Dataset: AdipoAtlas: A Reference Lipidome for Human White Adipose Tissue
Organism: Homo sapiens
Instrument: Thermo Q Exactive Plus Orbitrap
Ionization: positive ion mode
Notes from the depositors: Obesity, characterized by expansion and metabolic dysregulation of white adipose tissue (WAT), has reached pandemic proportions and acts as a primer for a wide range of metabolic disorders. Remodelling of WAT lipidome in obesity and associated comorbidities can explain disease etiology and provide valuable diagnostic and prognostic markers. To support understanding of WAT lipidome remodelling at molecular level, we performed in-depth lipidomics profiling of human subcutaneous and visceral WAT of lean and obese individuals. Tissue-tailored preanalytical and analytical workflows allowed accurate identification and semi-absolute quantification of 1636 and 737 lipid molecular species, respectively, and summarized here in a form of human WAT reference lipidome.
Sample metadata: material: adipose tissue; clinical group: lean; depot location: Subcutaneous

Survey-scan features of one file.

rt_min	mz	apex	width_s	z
51.13	105.954	1.3e7	3	-
51.14	158.027	2.1e7	4	-
51.15	145.986	4.7e6	2	1
51.16	164.013	5.4e6	5	-
51.16	118.087	3.0e6	13	-
51.16	166.011	2.7e6	11	-
51.18	100.076	3.2e6	5	-
51.18	215.089	2.0e6	4	-
51.19	105.954	1.3e7	4	-
51.19	121.966	7.3e6	13	-
51.19	145.986	5.4e6	4	-
51.20	214.084	2.1e6	17	-
51.21	141.001	7.0e6	15	-
51.21	158.027	2.2e7	5	-
51.21	215.089	2.0e6	3	-
51.24	164.013	5.4e6	8	-
51.24	145.986	4.8e6	5	-
51.24	118.065	2.2e6	27	-
51.27	105.954	1.2e7	8	-
51.29	144.982	1.0e8	5	-
51.29	146.980	4.8e7	8	1
51.29	158.027	2.2e7	6	-
51.29	123.965	3.2e6	4	-
51.30	121.966	7.2e6	3	-
51.31	214.095	2.0e6	87	1
51.33	118.087	3.0e6	2	-
51.34	141.001	6.6e6	11	-
51.35	103.132	1.3e7	3	-
51.37	131.962	3.1e6	9	-
51.37	123.965	3.1e6	5	1
51.38	144.982	1.0e8	9	-
51.39	105.954	1.2e7	4	-
51.40	103.132	1.4e7	2	-
51.40	166.011	2.4e6	10	-
51.40	214.084	2.2e6	7	-
51.41	103.956	2.7e7	9	-
51.42	121.966	6.4e6	36	1
51.42	145.986	4.8e6	6	1
51.43	146.980	4.7e7	5	1
51.44	158.027	2.0e7	3	-
51.44	103.132	1.4e7	2	-
51.45	123.965	3.0e6	6	-
51.48	164.013	5.2e6	15	-
51.48	166.011	2.3e6	19	-
51.50	144.982	9.9e7	7	1
51.52	103.956	2.3e7	3	-
51.52	158.027	2.1e7	5	-
51.52	103.132	1.3e7	4	-
51.53	105.954	1.2e7	6	-
51.53	123.965	3.3e6	13	-
51.53	147.984	2.0e6	5	-
51.57	103.956	2.6e7	4	-
51.57	131.962	2.5e6	2	-
51.57	118.065	2.2e6	15	-
51.60	146.980	4.4e7	15	-
51.60	103.956	2.3e7	3	-
51.61	145.986	4.3e6	3	1
51.61	118.087	3.0e6	36	-
51.61	131.962	2.7e6	7	-
51.61	215.089	2.2e6	18	-
51.62	141.001	7.1e6	11	-
51.63	105.954	1.1e7	5	-
51.66	144.982	9.6e7	4	-
51.66	164.013	4.7e6	10	-
51.66	118.065	2.1e6	8	-
51.68	145.986	4.2e6	4	-
51.69	214.084	2.1e6	12	-
51.70	105.954	1.1e7	2	-
51.72	144.982	9.0e7	6	1
51.72	105.954	1.1e7	3	-
51.73	103.956	2.3e7	2	-
51.73	131.962	2.7e6	47	-
51.74	158.027	2.2e7	7	-
51.74	141.001	7.2e6	36	-
51.74	123.965	2.7e6	3	-
51.76	118.065	2.1e6	8	-
51.77	103.132	1.4e7	3	-
51.78	103.956	2.1e7	3	-
51.78	105.954	9.6e6	3	-
51.81	105.954	1.1e7	2	-
51.81	123.965	2.8e6	8	-
51.82	144.982	8.6e7	4	-
51.82	103.956	2.2e7	6	-
51.82	158.027	2.1e7	11	-
51.83	214.084	2.1e6	5	-
51.83	215.089	2.0e6	15	-
51.85	105.954	9.9e6	4	-
51.86	100.076	4.1e6	15	-
51.88	144.982	8.5e7	7	1
51.89	105.954	9.8e6	3	-
51.90	103.956	2.2e7	3	-
51.91	145.986	4.1e6	7	1
51.92	164.013	4.1e6	4	-
51.95	103.956	2.0e7	5	-
51.95	105.954	8.9e6	4	-
51.95	121.966	5.0e6	7	1
51.97	145.986	3.7e6	4	-
51.99	146.980	4.0e7	4	-
51.99	103.132	1.4e7	4	-
51.99	164.013	4.3e6	7	-
51.99	166.011	1.9e6	13	-
52.00	103.956	2.0e7	4	-
52.01	123.965	2.5e6	4	-
52.02	158.027	2.0e7	6	-
52.02	105.954	9.1e6	5	-
52.04	144.982	8.1e7	6	1
52.06	103.956	2.0e7	9	-
52.06	103.132	1.4e7	6	-
52.07	118.087	2.8e6	3	-
52.09	164.013	3.7e6	5	-
52.11	105.954	9.0e6	4	-
52.13	158.027	2.1e7	6	-
52.13	215.089	1.9e6	17	-
52.14	214.084	1.9e6	20	-
52.16	144.982	7.0e7	3	-
52.16	118.087	3.1e6	12	-
52.17	100.076	4.1e6	17	-
52.18	103.956	2.0e7	4	-
52.18	105.954	8.3e6	4	-
52.18	123.965	2.4e6	3	1
52.19	118.065	2.3e6	20	-
52.20	144.982	7.6e7	5	1
52.20	103.956	1.8e7	3	-
52.22	105.954	8.2e6	2	-
52.23	164.013	3.9e6	7	-
52.23	145.986	3.4e6	4	1
52.23	103.956	1.8e7	5	-
52.23	123.965	2.3e6	2	-
52.23	118.065	2.0e6	4	-
52.24	103.132	1.4e7	6	-
52.25	103.956	1.6e7	6	-
52.27	144.982	7.8e7	12	-
52.27	103.956	1.8e7	3	-
52.27	123.965	2.5e6	3	-
52.31	158.027	2.1e7	2	1
52.31	123.965	2.3e6	5	-
52.32	105.954	8.6e6	6	-
52.32	215.089	1.9e6	8	-
52.33	164.013	3.6e6	5	-
52.33	118.066	2.2e6	12	-
52.35	158.027	2.0e7	3	-
52.36	103.956	1.9e7	4	-
52.36	121.967	4.5e6	4	-
52.36	146.980	3.5e7	9	-
52.36	105.954	8.0e6	4	-
52.37	118.087	3.0e6	17	-
52.39	164.013	4.0e6	8	1
52.42	123.965	2.2e6	4	-
52.43	103.956	1.8e7	3	-
52.43	100.076	4.0e6	19	-
52.44	144.982	7.0e7	4	1
52.45	214.084	2.0e6	15	-
52.49	105.954	7.9e6	2	-
52.50	123.965	2.3e6	11	-
52.51	131.962	1.9e6	10	-
52.52	164.013	3.3e6	7	-
52.53	144.982	7.2e7	5	1
52.54	105.954	8.1e6	10	-
52.56	118.065	2.0e6	8	-
52.63	144.982	6.7e7	3	-
52.63	105.954	8.2e6	8	-
52.63	121.967	4.5e6	7	-
52.63	215.089	2.1e6	31	-
52.64	103.956	1.8e7	7	-
52.64	123.965	2.1e6	15	-
52.66	144.982	6.7e7	3	-
52.66	118.087	3.1e6	8	-
52.68	146.980	3.1e7	2	-
52.68	118.066	2.0e6	2	-
52.69	146.980	2.6e7	3	-
52.71	103.132	1.3e7	2	-
52.71	100.076	4.1e6	7	-
52.71	164.013	3.5e6	10	-
52.71	118.066	2.2e6	7	-
52.74	144.982	6.6e7	8	-
52.75	214.085	2.1e6	8	-
52.75	131.962	1.9e6	4	-
52.76	158.027	2.2e7	27	-
52.76	141.001	7.0e6	25	-
52.76	121.967	4.4e6	10	-
52.79	105.954	7.5e6	5	-
52.79	100.076	3.5e6	4	-
52.79	131.962	2.0e6	13	-
52.80	103.956	1.7e7	7	-
52.81	103.132	1.4e7	3	-
52.82	144.982	6.3e7	3	1
52.83	103.132	1.4e7	2	-
52.87	103.956	1.5e7	3	-
52.87	105.954	6.9e6	3	-
52.87	103.956	1.6e7	5	-
52.87	121.967	4.0e6	12	-
52.87	214.095	1.9e6	18	-
52.89	105.954	6.9e6	5	-
52.89	214.085	2.1e6	9	-
52.89	123.965	2.0e6	5	1
52.94	158.027	2.1e7	5	-
52.94	141.001	6.7e6	9	-
52.94	103.956	1.6e7	3	-
52.95	164.013	3.2e6	22	-
52.95	118.066	2.2e6	11	-
52.98	158.027	2.1e7	4	-
52.98	103.956	1.6e7	6	-
52.98	105.954	7.1e6	4	-
52.98	121.967	3.9e6	5	-
52.98	123.965	2.1e6	3	-
52.99	144.982	6.5e7	9	-
52.99	146.980	3.0e7	11	-
52.99	103.132	1.4e7	8	-
52.99	100.076	4.0e6	3	-
53.04	105.954	7.0e6	2	-
53.06	123.965	2.0e6	2	-
53.07	118.087	3.2e6	17	-
53.09	105.954	7.4e6	4	-
53.10	144.982	5.9e7	5	-
53.11	103.956	1.5e7	5	-
53.11	121.967	3.7e6	6	-
53.12	158.027	2.2e7	7	-
53.13	105.954	6.4e6	2	-
53.14	141.001	6.9e6	10	-
53.17	158.027	2.1e7	3	-
53.18	144.982	5.8e7	2	1
53.18	105.954	6.7e6	6	-
53.18	214.095	2.0e6	6	-
53.19	144.982	6.1e7	7	1
53.20	103.956	1.4e7	2	-
53.21	215.089	2.0e6	18	-
53.22	103.956	1.4e7	2	-
53.22	214.095	2.0e6	6	-
53.26	103.956	1.4e7	2	-
53.26	118.087	2.6e6	2	-
53.26	164.013	3.0e6	6	-
53.27	103.956	1.4e7	5	-
53.28	158.027	2.1e7	9	-
53.28	105.954	6.8e6	4	-
53.28	214.084	2.0e6	8	-
53.29	141.001	6.8e6	9	-
53.29	121.967	3.7e6	9	-
53.32	144.982	5.1e7	3	-
53.33	103.956	1.3e7	3	-
53.35	158.027	2.1e7	4	1
53.35	103.956	1.5e7	3	-
53.35	103.132	1.4e7	3	-
53.38	164.013	2.9e6	9	-
53.38	103.132	1.4e7	4	-
53.39	215.089	2.1e6	24	-
53.40	144.982	5.9e7	3	-
53.40	103.956	1.4e7	2	-
53.41	105.954	6.6e6	7	-
53.41	214.095	2.0e6	11	1
53.41	123.965	1.9e6	5	-
53.45	100.076	4.0e6	21	-
53.46	158.027	2.1e7	30	-
53.49	144.982	5.7e7	3	-
53.50	103.956	1.4e7	8	-
53.50	105.954	6.1e6	6	-
53.52	144.982	5.7e7	6	-
53.52	146.980	2.6e7	15	-
53.52	121.966	3.5e6	3	-
53.52	164.013	2.4e6	3	-
53.53	141.001	7.2e6	7	-
53.53	100.076	3.9e6	4	-
53.55	121.967	2.6e6	3	-
53.60	103.956	1.3e7	3	-
53.63	121.967	3.2e6	4	-
53.63	164.013	2.9e6	7	-
53.66	141.001	6.2e6	6	-
53.70	146.980	2.4e7	3	1
53.72	144.982	5.7e7	6	-
53.72	146.980	2.7e7	7	1
53.72	103.956	1.3e7	6	1
53.76	144.982	5.5e7	3	-
53.76	103.956	1.3e7	5	-
53.77	118.065	2.3e6	42	-
53.78	100.076	3.5e6	4	-
53.80	144.982	5.3e7	4	1
53.85	103.956	1.2e7	3	-
53.87	144.982	5.3e7	4	1
53.87	141.001	6.5e6	3	-
53.88	105.954	5.9e6	4	-
53.89	100.076	4.1e6	4	-
53.90	121.967	3.2e6	6	-
53.92	141.001	6.6e6	7	-
53.93	144.982	5.3e7	7	-
53.96	118.066	2.1e6	4	-
53.97	103.132	1.3e7	2	-
53.99	146.980	2.3e7	2	-
